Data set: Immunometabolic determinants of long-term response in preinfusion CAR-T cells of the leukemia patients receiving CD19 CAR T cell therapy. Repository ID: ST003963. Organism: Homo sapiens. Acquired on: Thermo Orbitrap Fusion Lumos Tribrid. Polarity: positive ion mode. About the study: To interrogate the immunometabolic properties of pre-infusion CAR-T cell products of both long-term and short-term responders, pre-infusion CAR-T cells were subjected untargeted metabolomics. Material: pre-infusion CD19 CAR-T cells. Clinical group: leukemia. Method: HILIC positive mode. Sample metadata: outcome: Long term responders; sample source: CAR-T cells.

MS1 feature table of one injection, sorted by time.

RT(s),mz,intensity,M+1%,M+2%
142,364.2333,1.0e5,-,-
142,242.2116,1.0e5,-,-
142,368.3523,1.8e5,-,-
142,253.1435,1.2e5,-,-
142,223.1331,1.1e5,-,-
142,251.1643,1.1e5,-,-
143,115.0865,1.1e6,-,-
143,342.3368,1.5e5,-,-
143,212.9914,1.1e5,-,-
143,254.1752,1.1e5,-,-
144,300.2018,1.3e5,-,-
145,120.0556,4.3e5,-,-
146,86.0838,6.5e5,-,-
146,101.0345,6.4e5,-,-
146,145.0972,5.7e5,-,-
146,119.0815,5.3e5,-,-
146,107.0603,4.2e5,-,-
146,158.0924,3.5e5,-,-
146,82.0480,3.2e5,-,-
146,114.0742,2.9e5,-,-
146,84.0637,2.8e5,-,-
146,100.0392,2.2e5,-,-
146,186.1215,2.1e5,-,-
146,98.0729,1.9e5,-,-
146,100.0505,1.8e5,-,-
146,103.0501,1.5e5,-,-
146,142.0611,1.4e5,-,-
146,108.0682,1.3e5,-,-
146,167.0814,1.2e5,-,-
147,114.0913,8.8e5,-,-
147,80.0494,5.9e5,-,-
147,124.0523,5.9e5,-,-
147,194.1175,1.6e5,-,-
147,202.0539,1.4e5,-,-
147,87.0440,1.3e5,-,-
147,122.1006,1.2e5,-,-
147,325.2010,1.2e5,-,-
147,168.1019,1.2e5,-,-
147,172.1332,1.2e5,-,-
147,237.1487,1.1e5,-,-
147,197.1172,1.1e5,-,-
148,112.0869,1.0e6,-,-
148,178.2835,4.0e5,-,-
148,243.1349,3.4e5,-,-
148,192.1244,2.8e5,-,-
148,241.1193,1.7e5,-,-
148,253.1187,1.3e5,-,-
148,430.2490,1.3e5,-,-
148,203.1037,1.2e5,-,-
148,245.1146,1.2e5,-,-
148,161.0821,1.4e6,-,-
148,202.1085,9.2e5,-,-
148,111.0916,9.0e5,-,-
148,125.0709,8.7e5,-,-
148,151.0977,7.5e5,-,-
148,74.0600,7.0e5,-,-
148,138.0661,6.5e5,-,-
148,109.0760,6.2e5,-,-
148,135.0793,6.1e5,-,-
148,115.0501,5.7e5,-,-
148,190.1088,5.4e5,-,-
148,152.0819,4.8e5,-,-
148,126.0661,4.1e5,-,-
148,139.0746,3.8e5,-,-
148,166.0974,3.6e5,-,-
148,153.1135,3.4e5,-,-
148,141.0658,3.2e5,-,-
148,216.1242,3.1e5,-,-
148,154.0975,3.1e5,-,-
148,137.0958,2.9e5,-,-
148,135.0665,2.9e5,-,-
148,214.1086,2.9e5,-,-
148,155.0815,2.5e5,-,-
148,149.0955,2.5e5,-,-
148,84.0443,1.5e5,-,-
148,228.1238,1.5e5,-,-
150,113.1072,7.5e5,-,-
150,223.0827,1.2e5,-,-
150,196.1261,1.1e5,-,-
150,288.2898,2.0e5,-,-
150,339.1844,1.2e5,-,-
151,182.1540,1.6e5,-,-
151,122.1000,1.6e5,-,-
151,228.2687,1.3e5,-,-
151,238.1439,1.2e5,-,-
151,194.0054,1.1e5,-,-
152,294.1004,1.1e5,-,-
152,97.0647,3.7e5,-,-
152,228.1595,1.3e5,-,-
152,161.0921,1.1e5,-,-
154,110.0712,1.5e6,-,-
154,176.0930,2.2e5,-,-
154,84.0556,1.7e5,-,-
154,158.0923,1.7e5,-,-
154,167.0927,1.4e5,-,-
154,154.1226,1.6e5,-,-
154,386.1862,1.1e5,-,-
155,81.0446,1.4e6,-,-
155,140.0818,6.9e5,-,-
155,163.0977,5.3e5,-,-
